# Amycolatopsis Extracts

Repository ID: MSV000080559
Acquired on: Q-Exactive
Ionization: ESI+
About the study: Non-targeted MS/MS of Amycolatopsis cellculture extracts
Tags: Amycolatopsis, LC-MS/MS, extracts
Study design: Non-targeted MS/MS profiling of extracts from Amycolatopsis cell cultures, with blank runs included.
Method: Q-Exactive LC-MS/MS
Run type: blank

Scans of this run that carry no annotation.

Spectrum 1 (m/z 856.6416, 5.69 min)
# MZ	rel_int
163.148	7
178.159	4
206.191	37
224.202	4
290.115	5
304.167	100
856.642	18

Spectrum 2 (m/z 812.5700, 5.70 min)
# MZ	rel_int
136.112	4
162.128	30
180.138	5
260.105	100
812.580	16

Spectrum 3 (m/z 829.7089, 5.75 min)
# MZ	rel_int
81.070	1
83.086	1
116.071	4
135.117	1
178.159	36
293.223	1
336.326	3
380.315	7
394.334	3
513.475	3
527.489	1
557.469	16
571.483	7
829.704	100

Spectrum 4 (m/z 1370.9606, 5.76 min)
# MZ	rel_int
383.141	16
439.204	45
495.266	100
551.329	52
567.499	9
607.392	52
663.455	77
708.511	7

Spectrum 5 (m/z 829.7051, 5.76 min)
# MZ	rel_int
81.070	1
83.086	1
116.071	4
166.098	1
178.159	36
293.223	1
336.327	3
380.316	6
394.333	1
513.479	1
557.469	15
571.482	7
829.704	100

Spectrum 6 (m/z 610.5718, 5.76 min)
# MZ	rel_int
255.232	17
281.295	3
282.279	12
283.263	100
309.327	5
310.310	13
311.294	17
327.338	4
565.564	5
610.577	35

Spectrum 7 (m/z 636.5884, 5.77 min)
# MZ	rel_int
83.086	6
117.091	10
121.101	3
175.133	5
221.153	7
281.247	8
283.263	100
309.279	76
311.295	10
352.321	6
354.336	3
517.460	10
519.441	67
636.593	51

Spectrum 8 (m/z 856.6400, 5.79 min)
# MZ	rel_int
163.148	6
178.159	5
206.191	34
224.201	5
304.167	100
856.643	21

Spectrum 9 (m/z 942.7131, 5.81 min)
# MZ	rel_int
135.104	5
136.112	9
163.136	47
206.190	46
208.207	4
304.167	100
306.182	6
376.225	21
567.500	5
870.656	31
942.708	10

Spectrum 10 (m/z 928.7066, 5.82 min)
# MZ	rel_int
136.112	4
162.128	23
163.136	34
206.190	41
208.206	3
228.788	4
260.105	58
304.167	100
376.225	46
553.484	5
561.551	3
856.651	27
928.694	16

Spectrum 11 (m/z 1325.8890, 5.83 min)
# MZ	rel_int
327.078	10
383.141	26
439.204	54
495.266	100
551.329	59
607.392	54
663.454	37

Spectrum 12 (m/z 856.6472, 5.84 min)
# MZ	rel_int
163.148	7
178.159	3
206.191	39
224.201	4
290.115	4
304.167	100
856.642	18

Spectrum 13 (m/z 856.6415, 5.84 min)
# MZ	rel_int
163.148	7
178.159	3
206.191	38
224.201	5
304.167	100
856.642	19

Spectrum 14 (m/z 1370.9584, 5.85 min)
# MZ	rel_int
327.077	3
383.141	15
439.204	47
495.266	100
551.329	53
567.500	3
607.392	49
663.455	68
708.512	8

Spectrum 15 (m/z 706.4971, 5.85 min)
# MZ	rel_int
327.078	10
383.141	27
439.204	57
495.266	100
551.329	50
607.392	50
663.455	37

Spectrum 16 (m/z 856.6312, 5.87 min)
# MZ	rel_int
163.149	6
178.159	4
206.191	37
224.202	4
304.167	100
856.642	21

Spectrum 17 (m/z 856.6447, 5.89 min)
# MZ	rel_int
163.148	7
178.159	4
206.191	36
224.201	5
304.167	100
856.643	17

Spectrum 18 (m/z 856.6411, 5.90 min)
# MZ	rel_int
163.148	6
178.159	5
206.191	37
224.201	5
304.167	100
856.643	18

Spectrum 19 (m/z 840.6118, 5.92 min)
# MZ	rel_int
204.175	26
222.185	5
302.151	100
840.610	20

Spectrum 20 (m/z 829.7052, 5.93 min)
# MZ	rel_int
83.086	2
116.071	4
135.117	1
166.099	1
178.159	37
293.223	1
336.327	4
350.343	1
380.316	8
394.332	2
513.479	1
557.470	18
571.485	9
829.704	100

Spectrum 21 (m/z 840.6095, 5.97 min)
# MZ	rel_int
204.175	30
222.186	5
302.151	100
840.612	20

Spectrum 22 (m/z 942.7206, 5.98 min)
# MZ	rel_int
95.086	3
135.104	6
136.112	9
162.128	5
163.136	48
206.191	43
208.206	5
304.167	100
306.180	5
376.224	21
567.498	8
870.657	30
942.707	8

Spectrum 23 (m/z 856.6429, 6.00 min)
# MZ	rel_int
163.148	6
178.159	4
206.191	33
224.201	4
304.167	100
856.643	19

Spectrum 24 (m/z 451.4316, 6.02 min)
# MZ	rel_int
83.061	100
125.071	12
143.082	5

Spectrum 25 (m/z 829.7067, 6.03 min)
# MZ	rel_int
95.086	1
97.101	1
116.071	4
178.159	30
293.222	1
336.326	4
350.344	1
380.317	8
394.333	2
513.480	3
543.455	2
557.468	18
571.487	7
829.704	100

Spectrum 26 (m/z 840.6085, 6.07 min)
# MZ	rel_int
204.175	29
222.186	5
302.151	100
840.611	16

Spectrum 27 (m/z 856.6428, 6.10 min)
# MZ	rel_int
163.148	7
178.159	4
206.191	40
224.201	5
304.167	100
856.641	19

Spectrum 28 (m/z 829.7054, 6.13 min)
# MZ	rel_int
81.070	1
83.086	1
95.086	2
116.071	4
178.159	32
293.222	2
336.325	2
380.316	6
394.331	1
513.482	2
543.451	1
557.468	22
571.482	8
829.704	100

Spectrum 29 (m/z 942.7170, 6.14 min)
# MZ	rel_int
135.104	8
136.112	7
162.128	3
163.136	48
178.158	3
206.191	48
224.200	3
260.106	3
304.167	100
304.203	3
376.226	22
567.492	3
870.660	32
942.710	10

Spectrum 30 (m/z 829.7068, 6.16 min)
# MZ	rel_int
95.086	1
116.071	2
178.159	34
305.162	1
336.327	2
380.314	6
394.329	2
513.477	4
557.469	21
571.482	8
829.703	100

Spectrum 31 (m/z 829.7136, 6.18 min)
# MZ	rel_int
83.086	1
95.086	1
116.070	3
178.159	30
293.221	1
336.329	2
380.315	7
394.336	1
483.445	1
513.477	1
557.468	17
571.485	6
571.562	1
829.704	100

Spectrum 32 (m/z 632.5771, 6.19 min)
# MZ	rel_int
88.076	5
106.086	4
283.263	100
289.144	4
297.278	9
350.306	33
352.322	50

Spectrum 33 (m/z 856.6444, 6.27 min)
# MZ	rel_int
163.149	8
178.158	4
206.191	39
224.201	4
302.151	8
303.155	6
304.167	100
856.641	20

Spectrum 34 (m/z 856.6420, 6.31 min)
# MZ	rel_int
163.148	7
178.159	4
206.191	37
224.201	5
302.151	9
303.154	6
304.167	100
856.639	22

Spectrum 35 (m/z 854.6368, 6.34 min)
# MZ	rel_int
81.070	7
95.086	5
107.086	3
109.101	3
121.101	3
178.159	4
204.175	25
222.185	6
302.151	100
854.626	19

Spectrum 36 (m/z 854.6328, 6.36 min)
# MZ	rel_int
81.070	6
95.086	5
109.101	4
121.101	3
178.160	4
187.076	4
204.175	29
222.186	6
225.091	3
302.151	100
854.628	21

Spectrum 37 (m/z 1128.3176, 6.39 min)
# MZ	rel_int
91.057	69
149.045	20
167.056	50
221.084	24
225.043	48
239.095	81
281.052	13
285.010	35
299.061	100
344.977	13
355.070	94
359.029	69
415.036	11
429.089	42

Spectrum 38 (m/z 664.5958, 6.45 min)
# MZ	rel_int
149.097	26
191.107	24
229.159	27
247.169	26
275.164	45
293.174	19
309.278	43
311.294	55
440.207	29
495.265	22
496.269	52
517.462	100
552.331	31
608.397	23

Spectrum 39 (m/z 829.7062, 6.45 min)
# MZ	rel_int
81.070	1
116.071	3
178.159	34
207.242	1
293.219	1
336.325	2
380.314	8
450.392	1
513.482	2
557.468	24
571.486	7
653.481	1
818.204	2
829.704	100

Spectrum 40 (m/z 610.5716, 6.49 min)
# MZ	rel_int
95.086	3
255.232	16
281.295	4
282.279	13
283.263	100
309.327	5
310.310	12
311.294	19
565.562	6
592.603	3
610.578	31

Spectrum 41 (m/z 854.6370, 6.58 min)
# MZ	rel_int
81.070	4
95.086	3
178.159	3
204.175	25
222.186	5
302.151	100
854.628	16

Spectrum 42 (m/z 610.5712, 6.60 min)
# MZ	rel_int
255.232	19
281.294	5
282.279	10
283.263	100
299.306	4
309.326	5
310.310	11
311.294	18
565.561	5
610.579	36

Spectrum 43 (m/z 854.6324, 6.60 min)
# MZ	rel_int
81.070	3
95.086	4
178.159	4
204.175	25
222.185	5
302.151	100
854.630	16

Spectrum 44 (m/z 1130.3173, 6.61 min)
# MZ	rel_int
91.057	100
149.045	28
167.056	60
221.084	30
225.043	61
239.095	88
285.008	34
299.061	98
300.062	35
355.070	80
356.070	38
357.069	28
359.029	67
429.090	24

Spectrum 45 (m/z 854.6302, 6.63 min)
# MZ	rel_int
81.070	3
95.086	4
109.101	3
178.159	5
204.175	27
222.186	5
302.151	100
854.627	20

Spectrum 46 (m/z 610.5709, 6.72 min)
# MZ	rel_int
255.232	16
281.294	4
282.278	12
283.263	100
299.306	3
309.326	5
310.310	12
311.294	20
565.567	7
610.578	35

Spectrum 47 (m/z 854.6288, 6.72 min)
# MZ	rel_int
178.159	4
204.175	26
222.186	6
302.151	100
854.627	19

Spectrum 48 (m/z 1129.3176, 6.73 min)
# MZ	rel_int
91.057	73
149.044	25
167.055	63
221.085	32
225.044	55
239.095	86
285.009	39
299.061	100
300.061	32
355.070	76
356.070	30
359.029	68
360.030	26
429.090	35

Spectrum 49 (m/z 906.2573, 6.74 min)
# MZ	rel_int
91.057	82
149.045	19
167.056	47
221.084	26
225.043	60
239.095	78
281.051	10
285.009	41
299.061	88
344.976	13
355.070	86
359.029	100
418.994	13
429.089	74

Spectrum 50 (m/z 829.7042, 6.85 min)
# MZ	rel_int
95.085	1
116.070	2
120.124	1
130.066	1
178.159	30
230.908	2
296.197	1
336.328	1
375.221	1
380.318	6
557.468	19
571.484	5
662.855	2
829.703	100

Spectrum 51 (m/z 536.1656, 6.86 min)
# MZ	rel_int
91.057	12
149.045	14
167.056	29
223.064	4
225.043	4
239.095	8
281.050	10
283.030	6
299.061	100
344.977	16
359.029	9
415.037	14
503.108	6

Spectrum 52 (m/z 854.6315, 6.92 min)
# MZ	rel_int
81.070	3
95.086	3
178.158	5
204.175	28
222.185	5
302.151	100
854.628	17

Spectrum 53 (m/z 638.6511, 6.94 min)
# MZ	rel_int
283.263	63
309.326	32
310.310	100
311.294	57
327.337	23
519.475	4
593.598	24

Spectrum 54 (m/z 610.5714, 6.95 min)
# MZ	rel_int
255.232	18
281.295	6
282.279	15
283.263	100
299.306	5
309.325	7
310.310	13
311.294	18
565.568	6
610.580	37

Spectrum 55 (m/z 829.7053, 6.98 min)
# MZ	rel_int
82.920	2
116.071	3
146.105	2
178.159	32
179.053	1
230.831	2
293.222	2
309.279	2
336.328	7
380.317	8
557.468	21
571.484	8
635.331	2
829.704	100

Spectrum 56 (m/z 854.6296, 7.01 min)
# MZ	rel_int
81.070	3
95.086	4
178.159	5
204.175	27
222.186	5
302.151	100
854.626	16

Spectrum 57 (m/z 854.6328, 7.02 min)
# MZ	rel_int
95.086	4
178.159	4
187.076	3
204.175	28
222.186	4
302.151	100
854.627	19

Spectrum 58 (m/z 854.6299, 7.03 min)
# MZ	rel_int
81.070	3
95.086	3
178.159	5
187.075	3
204.175	28
222.186	6
302.151	100
854.626	18

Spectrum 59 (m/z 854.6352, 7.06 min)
# MZ	rel_int
95.085	3
109.101	3
178.159	4
187.075	3
204.175	24
222.185	6
302.151	100
854.628	16

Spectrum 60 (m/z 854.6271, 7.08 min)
# MZ	rel_int
95.086	3
178.159	5
187.076	3
204.175	27
222.185	4
302.151	100
854.626	16

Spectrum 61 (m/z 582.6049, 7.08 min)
# MZ	rel_int
255.232	33
281.295	32
282.279	100
283.262	30
299.305	25
537.536	26

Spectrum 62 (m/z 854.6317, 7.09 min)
# MZ	rel_int
178.160	4
204.175	26
222.186	6
302.151	100
854.626	18

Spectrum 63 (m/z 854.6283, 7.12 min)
# MZ	rel_int
178.159	4
204.175	24
222.186	5
302.151	100
854.626	17

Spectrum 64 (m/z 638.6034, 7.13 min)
# MZ	rel_int
283.263	91
309.326	6
310.310	20
311.294	100
593.598	6
638.609	52

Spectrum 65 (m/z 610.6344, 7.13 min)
# MZ	rel_int
95.085	3
121.102	4
133.101	5
178.159	5
255.232	11
281.295	36
282.279	100
283.263	60
299.305	26
309.326	32
310.310	95
311.294	10
327.337	24
565.567	54

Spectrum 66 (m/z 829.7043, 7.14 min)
# MZ	rel_int
85.972	1
178.159	23
204.140	2
212.971	2
292.163	2
380.317	3
557.468	21
571.480	3
758.547	2
829.703	100

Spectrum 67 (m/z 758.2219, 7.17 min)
# MZ	rel_int
91.057	34
149.045	15
167.055	37
225.043	18
239.095	25
281.050	10
285.009	9
299.061	100
344.977	16
355.070	14
359.029	39
415.037	15
429.089	14
503.108	9

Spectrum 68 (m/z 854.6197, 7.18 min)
# MZ	rel_int
178.159	4
204.175	25
222.185	4
302.151	100
854.626	19

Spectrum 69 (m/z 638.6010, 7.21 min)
# MZ	rel_int
95.086	5
283.263	100
309.327	7
310.311	18
311.294	92
327.338	5

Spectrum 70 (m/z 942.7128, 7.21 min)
# MZ	rel_int
135.105	4
136.112	4
162.129	23
163.136	38
180.138	3
206.190	37
260.105	59
304.134	4
304.167	100
376.225	42
567.495	9
870.662	33
942.710	17

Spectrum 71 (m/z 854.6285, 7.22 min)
# MZ	rel_int
81.070	3
178.159	4
204.175	26
222.185	5
302.151	100
854.628	17

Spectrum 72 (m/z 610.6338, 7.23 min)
# MZ	rel_int
95.085	3
255.232	13
281.295	37
282.279	100
283.263	71
299.305	26
309.326	36
310.310	99
311.294	11
327.337	27
565.567	54

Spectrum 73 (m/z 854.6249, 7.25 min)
# MZ	rel_int
178.159	3
204.175	26
222.186	5
302.151	100
854.626	15

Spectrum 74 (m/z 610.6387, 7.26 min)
# MZ	rel_int
81.070	3
133.101	3
255.232	17
281.295	37
282.279	100
283.263	95
299.306	26
309.326	29
310.310	99
311.294	17
327.337	24
565.567	56

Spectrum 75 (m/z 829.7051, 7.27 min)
# MZ	rel_int
95.086	2
178.159	37
240.931	2
380.317	8
513.480	3
550.530	2
557.469	18
571.484	7
829.704	100

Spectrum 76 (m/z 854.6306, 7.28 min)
# MZ	rel_int
81.070	3
109.101	4
178.159	4
204.175	29
222.186	5
302.151	100
854.628	19

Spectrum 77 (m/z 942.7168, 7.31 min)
# MZ	rel_int
135.104	4
136.112	4
162.128	20
163.136	31
164.143	3
206.191	37
260.104	61
278.247	4
304.167	100
376.225	43
870.656	34
942.710	11

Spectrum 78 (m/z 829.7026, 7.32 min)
# MZ	rel_int
81.868	1
94.031	2
116.071	2
178.159	35
334.127	2
336.326	2
380.319	7
499.605	2
513.474	2
557.469	21
571.484	4
829.703	100

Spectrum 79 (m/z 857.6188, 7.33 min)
# MZ	rel_int
95.086	5
156.826	3
163.136	3
163.149	5
178.159	5
206.190	40
207.194	16
232.858	3
293.138	4
304.167	100
305.170	48
839.612	8
839.750	4
857.622	43

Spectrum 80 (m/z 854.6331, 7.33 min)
# MZ	rel_int
81.070	5
95.086	4
178.159	5
204.175	30
222.185	6
302.151	100
854.627	20

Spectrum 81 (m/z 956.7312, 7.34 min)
# MZ	rel_int
135.104	8
136.112	4
162.128	4
163.136	36
180.174	3
206.190	47
208.207	3
304.167	100
306.182	4
376.225	27
581.511	8
884.677	33
956.734	13

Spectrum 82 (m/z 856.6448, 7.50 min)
# MZ	rel_int
100.088	8
136.117	8
145.122	26
163.148	10
178.159	6
204.175	5
206.191	33
302.151	17
303.154	11
304.167	100
856.639	23

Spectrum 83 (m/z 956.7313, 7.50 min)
# MZ	rel_int
135.104	5
136.112	5
162.129	5
163.136	41
206.191	44
208.207	4
304.167	100
306.182	5
376.225	22
581.510	5
718.454	3
884.681	35
956.737	6

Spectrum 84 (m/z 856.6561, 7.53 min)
# MZ	rel_int
81.070	3
95.086	5
100.088	14
136.118	15
145.123	37
163.148	5
204.176	3
206.191	34
224.202	6
302.151	17
303.154	9
304.167	100

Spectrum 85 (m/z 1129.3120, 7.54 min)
# MZ	rel_int
91.058	100
149.045	25
167.056	61
225.043	58
239.095	89
240.096	23
285.009	34
299.061	95
300.062	37
355.071	68
356.071	33
359.029	71
360.028	27
429.089	36

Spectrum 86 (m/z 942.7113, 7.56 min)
# MZ	rel_int
135.104	4
136.112	5
162.128	27
163.136	43
180.138	5
206.191	43
260.105	56
278.248	3
304.167	100
376.225	50
567.498	4
870.660	32

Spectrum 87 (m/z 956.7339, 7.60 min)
# MZ	rel_int
135.104	5
136.112	4
163.136	41
206.191	40
304.167	100
306.182	4
376.225	20
581.516	4
884.675	28
956.728	9

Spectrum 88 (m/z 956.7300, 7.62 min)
# MZ	rel_int
135.104	4
136.112	4
163.136	43
206.191	39
208.206	4
224.202	3
304.167	100
306.184	3
376.223	21
581.512	4
884.678	33
956.728	5

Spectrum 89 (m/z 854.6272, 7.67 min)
# MZ	rel_int
178.159	4
204.175	26
222.186	5
302.151	100
854.628	17

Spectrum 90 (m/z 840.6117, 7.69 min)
# MZ	rel_int
204.175	30
222.186	6
302.151	100
840.612	16

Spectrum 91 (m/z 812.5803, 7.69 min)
# MZ	rel_int
136.112	3
162.128	32
180.139	5
260.105	100
812.581	14
